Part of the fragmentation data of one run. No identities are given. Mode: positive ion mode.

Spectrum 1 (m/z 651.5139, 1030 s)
268.264,103
383.255,51
509.493,999
510.495,443
511.497,66

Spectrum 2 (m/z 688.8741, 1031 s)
211.243,65
279.270,56
306.279,76
353.230,68
395.254,85
509.491,280
510.495,89
511.500,48
531.477,68
532.478,47
547.509,999
548.510,339
549.513,88
685.465,92
686.464,66

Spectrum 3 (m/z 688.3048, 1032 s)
280.267,53
287.275,64
306.280,59
337.274,70
383.256,84
419.229,56
528.509,55
547.507,999
548.511,404
549.519,143
636.497,54
643.501,71
650.510,183
651.513,82
660.530,96
685.461,180
686.462,96
686.553,81

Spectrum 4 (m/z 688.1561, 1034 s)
249.259,76
263.236,43
267.269,70
279.267,50
305.284,45
306.279,130
383.254,61
384.257,49
395.253,89
409.263,49
417.230,68
419.228,256
420.231,59
421.226,85
547.508,999
548.511,470
548.576,52
549.512,139
643.508,113
644.506,56
685.462,86
686.465,54

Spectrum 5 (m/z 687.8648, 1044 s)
173.022,61
249.257,67
279.267,54
297.280,36
305.283,71
306.280,73
307.297,50
383.254,34
391.247,39
395.253,135
509.492,249
510.495,47
545.527,46
547.507,999
548.511,446
549.513,85
643.502,36
644.508,46
685.462,34

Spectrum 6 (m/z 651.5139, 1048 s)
268.264,80
383.255,48
509.492,999
510.495,482
511.497,144

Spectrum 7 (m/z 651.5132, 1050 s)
268.263,104
509.492,999
510.495,333
511.496,97

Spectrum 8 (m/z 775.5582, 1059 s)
283.240,62
292.265,64
319.281,77
566.493,373
567.496,111
568.500,73
584.502,765
585.504,328
586.516,138
602.513,999
603.516,329
604.522,213
616.527,69
650.508,121
660.527,102
661.537,72
686.547,72
707.509,65
713.562,78
717.548,58
725.524,126
729.550,103
775.567,63

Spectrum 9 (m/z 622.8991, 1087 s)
173.021,58
227.239,82
241.253,59
253.254,60
255.269,999
256.272,195
269.284,797
270.288,170
271.263,237
272.265,72
285.279,162
286.283,61
351.227,149
365.241,56
369.239,374
370.244,80
383.254,102
384.259,51
413.264,56
481.497,76
482.499,61
579.472,775
580.474,255
581.481,149

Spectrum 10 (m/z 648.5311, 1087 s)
211.244,38
225.223,42
268.263,94
269.283,118
277.212,34
279.268,54
285.278,48
339.290,43
365.248,30
383.252,77
395.252,32
509.492,999
510.495,406
511.501,39
579.473,42
602.458,40
605.486,86
606.495,44
648.530,47

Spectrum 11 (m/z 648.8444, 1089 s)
173.021,34
225.221,36
235.243,31
268.264,64
269.284,113
271.262,32
285.278,31
365.244,36
369.244,31
383.256,53
395.255,36
509.491,999
510.494,271
511.497,42
579.470,50
605.490,141
606.492,54

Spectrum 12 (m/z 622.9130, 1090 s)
180.042,48
197.228,56
211.242,46
227.238,86
253.253,60
255.269,999
256.273,106
267.266,53
269.284,624
270.288,132
271.263,356
272.267,53
285.279,251
286.281,60
351.230,50
365.245,156
366.247,84
369.239,265
370.245,77
383.253,87
391.284,70
413.261,41
481.497,144
482.504,70
579.473,792
580.478,261
581.482,111

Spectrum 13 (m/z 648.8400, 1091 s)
268.263,100
269.285,127
270.288,45
279.270,79
281.286,58
285.277,32
365.244,36
383.256,94
509.492,999
510.494,291
511.497,63
579.472,51
605.488,161
606.494,61

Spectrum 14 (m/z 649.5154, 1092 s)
169.195,51
207.212,49
225.225,39
268.265,138
269.284,106
270.289,65
279.267,71
285.277,45
365.240,39
383.256,70
391.283,112
392.283,40
395.256,41
413.263,63
509.492,999
510.496,469
511.500,70
605.489,223
606.491,102
622.517,232
623.515,109
624.519,50
636.522,70

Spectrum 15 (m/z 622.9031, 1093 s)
180.043,63
195.212,59
197.226,93
211.241,105
227.239,81
241.254,72
255.268,997
256.272,125
269.284,647
270.288,124
271.263,317
272.265,131
285.280,287
286.282,48
351.226,73
365.245,142
367.250,45
369.240,269
370.245,94
383.256,99
391.284,78
481.498,194
482.499,76
579.474,999
580.477,372
581.478,87

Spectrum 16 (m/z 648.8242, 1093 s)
173.022,63
211.242,40
225.223,71
255.268,76
261.257,39
267.268,49
268.262,124
269.284,195
279.270,38
280.270,42
285.279,65
339.286,51
365.245,61
383.255,103
395.254,38
509.492,999
510.495,349
511.497,55
579.469,59
580.478,40
605.490,264
606.496,103

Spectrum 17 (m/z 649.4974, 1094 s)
255.269,40
268.263,76
269.283,153
270.287,69
279.268,82
285.279,40
365.240,61
383.252,77
395.258,40
509.492,999
510.495,345
605.489,297
606.492,142
622.515,131
623.519,85

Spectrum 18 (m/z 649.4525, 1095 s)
173.022,52
211.238,39
225.222,41
268.262,91
269.283,131
270.287,46
279.267,98
285.276,66
365.318,65
383.255,82
384.253,46
509.491,999
510.494,386
511.498,95
605.490,226
606.492,86
622.518,115
623.520,65

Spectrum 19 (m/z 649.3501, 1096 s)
173.021,37
268.264,71
269.283,140
279.267,58
285.281,63
365.247,39
383.257,120
426.294,41
509.491,999
510.494,338
511.502,70
605.490,237
606.493,165
607.488,41
622.514,151
623.521,39
624.522,33

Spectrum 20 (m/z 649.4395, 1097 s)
235.242,55
268.264,122
269.283,189
279.270,81
383.258,124
395.254,49
509.492,999
510.494,346
511.497,69
605.490,354
606.496,138
607.497,65
622.517,375
623.521,124

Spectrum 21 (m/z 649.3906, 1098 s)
268.261,79
269.283,209
270.288,81
279.268,88
285.280,88
383.255,123
384.260,85
509.493,999
510.496,290
511.499,50
605.488,320
606.490,107
607.490,74
622.516,146
623.521,103
636.531,41

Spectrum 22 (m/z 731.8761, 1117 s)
287.273,206
304.300,342
305.304,147
310.276,49
362.304,52
362.342,89
364.320,441
365.324,63
554.532,64
570.521,86
570.558,117
571.532,79
571.562,51
572.539,444
573.542,200
588.534,138
588.567,168
589.539,87
589.571,123
590.549,999
591.552,428
592.553,110
622.517,188
623.521,103
636.531,47
648.538,69
650.512,44
671.518,46
701.561,46
713.556,58
714.561,52
729.549,51

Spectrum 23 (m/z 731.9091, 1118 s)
285.258,42
286.272,62
287.275,110
288.279,52
303.287,36
304.299,389
305.302,130
362.302,34
364.320,265
365.324,76
552.510,53
554.523,36
555.531,45
570.525,76
570.559,65
571.525,42
571.565,47
572.540,434
573.541,321
574.482,44
574.541,51
588.534,186
588.567,162
589.536,72
589.572,99
590.549,999
591.551,454
592.556,144
622.514,122
623.516,47
648.526,35
660.529,33
664.981,36
670.512,52
713.562,43

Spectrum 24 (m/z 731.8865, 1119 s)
285.258,102
286.277,62
287.274,168
304.299,413
305.302,158
310.275,50
362.341,43
364.320,373
365.323,190
554.526,45
555.531,80
569.541,52
570.524,90
570.559,77
571.566,61
572.539,439
573.542,259
574.541,85
588.534,159
588.570,128
589.510,61
589.537,101
589.569,100
590.550,999
591.552,421
592.558,76
622.516,255
623.515,86
648.529,50
650.501,50
670.516,100
686.536,54
687.555,45
702.540,50
713.557,71
714.560,55

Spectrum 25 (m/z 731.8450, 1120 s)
285.256,83
286.274,82
287.272,93
304.299,456
305.306,102
364.321,301
365.324,192
376.317,52
554.527,68
570.519,83
570.556,93
572.539,739
573.541,303
574.544,98
575.552,47
587.522,45
588.533,223
588.569,244
589.535,149
589.567,113
590.550,999
591.552,449
592.554,134
622.514,348
623.518,60
648.523,67
670.512,64
713.561,70
714.563,56

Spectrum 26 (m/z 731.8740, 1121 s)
286.274,37
287.271,108
304.300,315
305.302,59
310.272,49
362.338,55
364.319,236
365.323,85
542.533,35
570.522,85
570.559,70
571.564,39
572.539,461
573.541,239
574.549,64
588.533,158
588.569,133
589.535,105
589.572,63
590.549,999
591.553,346
592.558,78
622.517,66
623.520,36
648.534,43
649.536,35
670.473,41
670.508,37
713.553,53
729.581,32

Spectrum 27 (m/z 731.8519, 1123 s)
285.255,73
286.274,30
287.272,107
288.278,45
302.284,32
304.300,364
305.303,118
362.340,53
364.321,373
365.324,88
366.325,44
554.527,33
570.522,75
570.558,109
571.534,42
571.562,41
572.538,577
573.541,209
574.544,70
588.533,145
588.564,117
589.538,64
590.549,999
591.553,515
592.556,149
622.514,141
623.522,50
624.524,36
648.535,32
652.410,36
671.520,52
713.555,61
729.484,36

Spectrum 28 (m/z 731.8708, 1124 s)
285.255,49
286.274,43
287.274,129
304.299,479
305.304,125
306.276,31
310.272,33
362.303,35
362.343,41
364.320,312
365.324,148
542.529,51
554.525,41
555.524,30
570.523,43
570.558,109
571.560,45
572.539,629
573.543,207
574.545,60
588.533,183
588.569,118
589.542,101
590.549,999
591.551,444
592.557,134
622.518,149
623.516,74
636.527,31
648.531,46
670.520,36
671.516,35
713.556,68
714.560,38
715.577,34

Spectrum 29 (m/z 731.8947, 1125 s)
286.273,40
287.272,121
304.300,339
305.302,151
310.273,60
316.297,31
364.320,261
365.325,70
554.532,40
555.528,32
570.528,56
571.523,57
572.540,419
573.542,195
574.546,41
588.532,104
588.567,111
589.538,49
590.550,999
591.552,426
592.558,125
622.515,101
623.520,39
648.530,37
670.515,44
713.559,46

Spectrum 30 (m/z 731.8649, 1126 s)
286.273,39
287.273,103
288.278,35
304.299,460
305.303,108
362.339,36
363.346,40
364.321,449
365.324,94
554.529,38
570.525,42
570.556,78
571.522,32
571.562,40
572.539,465
573.542,174
574.551,41
587.557,35
588.532,97
588.568,114
589.541,76
590.549,999
591.552,437
592.558,104
622.515,92
623.521,30
648.532,30
713.559,41

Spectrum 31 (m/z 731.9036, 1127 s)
286.272,32
287.273,92
304.299,299
305.303,87
310.275,43
362.341,41
364.320,260
365.323,78
376.317,39
554.534,39
570.523,51
570.559,45
571.524,45
572.538,456
573.542,229
574.549,45
588.533,90
588.566,88
589.538,92
589.565,53
590.550,999
591.553,330
592.555,108
622.514,34
670.521,42
713.553,56

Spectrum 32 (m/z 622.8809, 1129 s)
173.020,86
180.043,55
197.225,152
227.236,108
241.252,62
255.268,999
256.272,240
269.283,670
270.288,174
271.264,470
275.202,56
285.278,158
286.281,50
365.244,103
369.240,224
370.243,56
481.496,157
482.500,94
579.474,789
580.476,278
581.478,100

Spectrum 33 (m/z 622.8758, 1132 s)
180.044,54
197.227,65
227.236,73
255.268,999
256.271,170
269.284,698
270.288,178
271.263,326
272.265,76
285.279,169
286.282,47
365.243,80
366.248,47
369.241,206
383.254,123
481.495,159
482.500,115
579.474,767
580.478,327
581.483,71
603.531,46

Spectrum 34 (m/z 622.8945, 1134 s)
180.041,110
241.255,56
253.254,49
255.269,731
256.271,252
269.284,694
270.287,180
271.263,331
272.267,83
275.200,83
285.279,132
365.245,113
369.239,226
370.243,47
383.256,91
481.497,147
579.473,999
580.476,510
581.479,73
604.386,56

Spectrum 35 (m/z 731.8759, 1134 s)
286.274,39
287.273,118
304.299,426
305.303,102
306.307,41
322.313,35
362.345,57
364.321,299
365.324,70
570.524,42
570.561,71
571.527,32
571.564,39
572.538,576
573.542,184
574.542,54
579.472,38
580.477,37
588.532,138
588.569,130
589.542,69
589.572,63
590.549,999
591.553,398
592.555,80
670.521,47
713.554,47

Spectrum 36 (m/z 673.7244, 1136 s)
227.128,34
229.144,35
249.258,31
279.268,40
285.278,39
305.285,59
313.274,34
319.223,34
335.219,36
383.254,87
392.250,32
467.372,85
529.462,80
530.464,39
533.493,79
535.507,154
536.511,32
622.518,65
630.458,32
648.531,43
671.484,999

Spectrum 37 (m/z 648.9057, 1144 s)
255.268,86
261.258,125
268.259,163
269.282,351
279.267,150
285.282,101
335.220,94
335.257,124
337.274,105
395.260,104
509.491,999
510.495,443
511.500,127
602.459,89
605.490,307
606.497,188
607.493,91
629.479,84

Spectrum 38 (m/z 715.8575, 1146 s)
263.240,32
287.274,53
288.279,31
302.286,38
304.300,414
305.303,83
348.326,225
349.329,103
554.527,42
556.544,598
557.546,233
558.527,34
558.554,48
572.538,112
573.543,53
574.555,999
575.503,58
575.559,424
576.562,103
577.549,31
654.523,58
655.524,32
697.565,46

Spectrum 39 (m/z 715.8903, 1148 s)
294.280,55
304.300,296
305.303,92
348.326,271
349.329,79
554.523,40
556.544,496
557.547,187
558.550,45
572.539,51
573.542,57
574.556,999
575.503,34
575.558,363
576.560,120
577.556,34
654.519,54
655.526,35
697.561,61

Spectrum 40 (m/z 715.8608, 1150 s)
270.277,35
304.300,382
305.304,78
348.326,315
349.329,33
556.544,562
557.548,225
558.551,46
572.537,56
574.555,999
575.557,373
576.561,95
577.555,37
654.520,46
697.562,73

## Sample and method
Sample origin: Sorangium cellulosum
Mass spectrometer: maXis 4G
Method: SPL-MS2
Extract: culture extract
Medium: A medium
Strain: So ceGT47
Dataset: Sorangium cellulosum So ce38 and So ceGT47, various media, auto-MS2 and SPL-MS2
